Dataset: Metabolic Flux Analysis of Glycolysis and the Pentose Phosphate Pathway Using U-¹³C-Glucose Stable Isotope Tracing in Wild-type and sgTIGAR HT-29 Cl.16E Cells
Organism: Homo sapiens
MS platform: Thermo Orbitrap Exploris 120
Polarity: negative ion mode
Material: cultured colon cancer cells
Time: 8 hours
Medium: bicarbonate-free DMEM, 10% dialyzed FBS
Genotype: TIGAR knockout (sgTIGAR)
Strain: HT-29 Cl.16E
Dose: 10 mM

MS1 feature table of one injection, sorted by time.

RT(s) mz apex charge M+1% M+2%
222 72.9931 2.0e5 - - -
223 168.9894 5.6e5 - - -
223 118.9695 4.0e5 - - -
223 436.0717 3.9e5 - - -
223 221.0600 3.1e5 - - -
223 223.0200 2.6e5 - - -
223 108.9020 2.4e5 - - -
223 565.2291 2.4e5 - - -
223 296.9526 2.2e5 - - -
223 225.0542 2.1e5 - - -
223 253.1446 1.9e5 - - -
223 377.1458 1.3e6 - - -
223 217.0030 6.0e5 - - -
223 372.1221 4.0e5 - - -
223 248.0719 3.9e5 - - -
223 367.1054 2.9e5 - - -
223 161.0454 2.2e5 - - -
223 377.1387 2.0e5 - - -
223 221.0585 1.9e5 - - -
223 201.0255 1.4e6 - - -
223 136.0518 7.1e5 - - -
223 75.0088 6.3e5 - - -
223 154.0623 5.8e5 - - -
223 100.0306 5.7e5 - - -
223 184.0729 3.9e5 - - -
223 407.0957 3.3e5 - - -
223 83.0251 2.5e5 - - -
223 87.0088 2.4e5 - - -
223 312.9266 2.0e5 - - -
224 112.9856 1.7e6 - - -
224 149.0551 1.2e6 - - -
224 389.0853 1.0e6 - - -
224 179.0561 9.1e5 1 7 -
224 76.0396 7.8e5 - - -
224 394.1019 5.4e5 - - -
224 371.1597 4.9e5 - - -
224 316.1214 4.9e5 - - -
224 333.0776 4.6e5 - - -
224 134.0472 4.1e5 - - -
224 278.1180 3.4e5 - - -
224 275.1080 3.3e5 - - -
224 119.0350 3.1e5 - - -
224 74.9998 2.1e5 - - -
224 361.1349 2.0e5 - - -
224 410.9033 2.0e5 - - -
224 654.8631 2.0e5 - - -
224 316.1148 1.8e5 - - -
224 455.1630 9.7e5 - - -
224 90.0188 9.2e5 - - -
224 269.0794 7.1e5 - - -
224 87.0273 6.3e5 - - -
224 85.0043 5.7e5 - - -
224 286.1039 4.8e5 - - -
224 113.0245 4.5e5 - - -
224 85.0295 3.5e5 - - -
224 131.0445 3.3e5 - - -
224 211.0726 2.8e5 - - -
224 203.0230 2.4e5 - - -
224 117.0379 2.4e5 - - -
224 73.0206 2.3e5 - - -
224 255.0899 1.9e5 - - -
224 136.0518 9.2e5 - - -
224 158.9890 6.1e5 - - -
224 132.9464 5.9e5 - - -
224 71.0139 5.6e5 - - -
224 183.0606 3.9e5 - - -
224 670.8370 3.8e5 - - -
224 102.0463 2.5e5 - - -
224 77.0155 1.9e5 - - -
224 101.0244 3.5e5 - - -
224 103.0222 2.0e5 - - -
225 157.9942 7.4e5 - - -
225 112.9225 5.6e5 - - -
225 320.9970 3.0e5 - - -
225 172.0009 2.3e5 - - -
225 152.9959 6.1e5 - - -
227 152.9958 1.4e6 - - -
227 435.9513 3.8e5 - - -
227 642.8809 2.2e5 - - -
227 633.9035 1.9e5 - - -
227 134.9434 5.6e5 - - -
227 918.7602 2.8e5 - - -
227 156.0060 2.6e5 - - -
227 720.8085 5.7e5 - - -
228 156.9864 5.2e5 - - -
228 410.9097 2.4e5 - - -
228 1024.8079 1.8e5 - - -
228 328.9005 1.5e6 - - -
228 624.8289 4.6e5 1 19 -
228 215.0334 2.4e5 - - -
228 589.8373 2.3e5 - - -
228 1016.7368 1.9e5 - - -
228 255.9712 1.4e6 1 14 22
228 426.8774 1.1e6 - - -
228 526.8519 4.6e5 - - -
228 818.7856 4.3e5 - - -
228 159.9923 3.6e5 - - -
228 82.9839 2.1e5 - - -
228 203.0866 9.7e5 - - -
228 622.8313 6.8e5 - - -
228 392.8800 1.8e5 - - -
229 686.8109 1.8e6 - - -
229 132.9464 1.7e6 - - -
229 158.9949 8.6e5 - - -
229 845.8312 7.7e5 - - -
229 428.8749 6.4e5 - - -
229 604.8653 6.3e5 - - -
229 490.8571 3.2e5 - - -
229 984.7391 3.1e5 - - -
229 1042.7807 2.5e5 - - -
229 356.9474 1.9e5 - - -
229 552.8945 9.8e5 - - -
229 201.0710 3.8e5 - - -
229 886.7619 3.6e5 - - -
229 983.7435 2.4e5 - - -
229 885.7666 2.2e5 - - -
229 453.8964 2.1e5 - - -
229 632.8602 1.9e5 - - -
229 944.8034 5.9e5 1 28 22
229 142.9752 4.7e5 - - -
229 651.8756 2.5e5 - - -
230 826.8560 8.4e5 1 22 48
230 524.8544 7.0e5 - - -
230 338.9291 4.1e5 - - -
230 820.7833 4.0e5 - - -
230 299.0025 3.8e5 - - -
230 606.8630 3.7e5 - - -
230 690.8076 2.7e5 - - -
230 139.9756 2.7e5 - - -
230 882.7649 1.4e6 1 23 67
230 588.8340 1.3e6 - - -
230 748.8489 1.2e6 1 19 12
230 1038.7834 1.1e6 1 25 77
230 454.9176 1.0e6 - - -
230 980.7416 9.5e5 1 31 89
230 71.8755 8.8e5 - - -
230 330.8979 7.0e5 1 14 -
230 730.8770 6.4e5 - - -
230 590.8318 6.4e5 - - -
230 722.8060 5.0e5 - - -
230 82.7619 4.8e5 - - -
230 72.0975 3.7e5 - - -
230 494.9565 3.6e5 - - -
230 82.9839 2.6e5 - - -
230 926.8314 2.3e5 - - -
230 916.7620 2.3e5 - - -
230 93.6484 2.3e5 - - -
230 724.8040 1.9e5 - - -
230 762.7411 1.8e5 - - -
230 784.7880 1.8e6 1 21 57
230 650.8716 1.5e6 - - -
230 846.8262 8.7e5 1 30 18
230 230.9234 3.7e5 - - -
230 436.9062 3.3e5 - - -
230 396.9794 2.8e5 - - -
230 427.8809 2.0e5 - - -
230 532.9249 1.9e6 - - -
230 310.9344 9.7e5 - - -
230 408.9113 9.1e5 1 10 -
230 534.9227 5.3e5 1 21 -
230 508.8865 3.8e5 - - -
230 312.9325 3.2e5 - - -
230 355.9193 2.6e5 - - -
231 728.8789 1.5e6 1 24 -
231 688.8089 9.7e5 1 20 -
231 436.9457 7.7e5 - - -
231 156.0060 4.7e5 - - -
231 250.9728 3.5e5 - - -
231 544.9039 3.0e5 - - -
231 788.7845 2.8e5 - - -
231 446.9268 2.5e5 - - -
231 740.8578 2.4e5 - - -
231 1022.8094 2.0e5 - - -
231 506.8882 8.2e5 - - -
231 924.8328 4.0e5 - - -
231 687.8141 3.0e5 - - -
231 787.7897 2.4e5 - - -
231 642.8805 2.1e5 - - -
231 152.9959 1.8e6 - - -
231 338.9690 6.9e5 - - -
231 239.9973 2.0e5 - - -
232 128.0353 1.0e6 - - -
232 112.0517 4.1e5 - - -
232 533.9283 2.9e5 - - -
232 964.7677 2.6e5 - - -
232 337.9744 4.0e5 - - -
232 240.9921 2.3e5 - - -
233 866.7910 3.5e5 - - -
233 868.7895 2.5e5 1 24 23
233 112.9225 2.9e5 - - -
233 712.9050 2.5e5 1 17 43
233 770.8123 2.4e5 - - -
234 130.0874 5.7e5 - - -
234 119.0170 3.3e5 - - -
234 201.0255 1.5e6 - - -
234 418.9740 6.9e5 - - -
234 159.9654 4.6e5 - - -
234 516.9510 3.8e5 1 17 22
234 614.9279 3.8e5 1 15 32
234 320.9970 8.4e5 1 14 9
